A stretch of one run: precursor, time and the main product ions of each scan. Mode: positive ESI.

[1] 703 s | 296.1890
149.0228 100
205.0856 21
279.1591 29

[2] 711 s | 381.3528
60.0819 5
102.1276 100
103.1313 47
121.0991 4
189.1651 3
191.1784 4
299.2721 6
381.3520 56

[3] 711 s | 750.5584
88.1120 8
367.3356 3
369.3539 22
369.3880 1
750.5602 100

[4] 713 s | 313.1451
65.0423 5
91.0538 50
149.0219 100
205.0821 27
263.2352 11
281.2578 4
296.1898 9
313.1460 86

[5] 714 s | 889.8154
339.2841 3
369.3599 9
563.5105 10
577.5211 9
578.5150 13
589.5162 46
590.5202 100
590.5613 6
591.5276 7
592.5555 15
602.5194 10
603.5164 11
603.5419 10
604.5360 66
617.5519 4
630.5524 9
836.6449 9

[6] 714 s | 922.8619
367.3379 2
369.3519 2
621.5572 5
623.5754 69
649.5891 33
922.8569 100

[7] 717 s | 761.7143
135.1166 1
175.1427 1
184.0735 17
185.0742 4
205.1969 1
215.1780 1
243.1971 1
273.2603 1
283.2434 1
285.2578 1
301.2900 1
367.3346 5
369.3517 16
375.3564 1
393.3731 1
473.4218 1
473.4414 3
485.4354 2
567.5161 1
743.6381 1
761.7164 100

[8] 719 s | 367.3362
88.1125 100
89.1158 37

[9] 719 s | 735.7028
147.1187 1
161.1341 1
184.0671 2
193.1922 1
217.1928 1
243.2094 1
259.2417 1
287.2769 1
349.3501 1
355.3336 1
367.3590 2
367.3763 1
369.3516 21
433.4033 2
447.4231 8
459.4260 1
527.4788 2
567.5176 1
569.5319 1
569.5529 1
583.5391 1
595.5671 1
735.6959 100

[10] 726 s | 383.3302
301.1403 100
301.2859 6
383.3304 81

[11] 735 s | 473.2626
59.0614 9
88.1127 3
195.0751 1
301.1362 5
301.1557 1
332.9060 2
335.0353 1
353.0027 1
357.1351 2
368.9778 2
371.1615 2
378.9144 4
412.9556 3
413.0388 3
413.2656 36
414.2629 3
414.2803 3
414.3148 2
415.0966 2
415.2692 2
455.9575 2
473.2657 100

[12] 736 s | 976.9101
369.3484 2
621.5627 11
623.5759 6
649.5915 59
651.6108 5
675.6032 3
677.6224 26
703.6428 2
976.9070 100

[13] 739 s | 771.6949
403.3560 1
413.2567 2
597.3417 1
629.5596 1
630.5477 5
630.5764 3
689.5516 1
736.5278 1
771.7003 100

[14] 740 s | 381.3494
60.0835 3
102.1279 100
103.1307 40
299.2731 7
311.2736 3
381.3504 34

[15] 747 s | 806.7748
367.3357 3
369.3506 100
414.2675 3
415.2773 5
623.4917 4
743.4586 3
747.5022 5
789.7468 10
806.7725 88

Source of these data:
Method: positive mode QTOF lipidomics
Run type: pooled QC
Title: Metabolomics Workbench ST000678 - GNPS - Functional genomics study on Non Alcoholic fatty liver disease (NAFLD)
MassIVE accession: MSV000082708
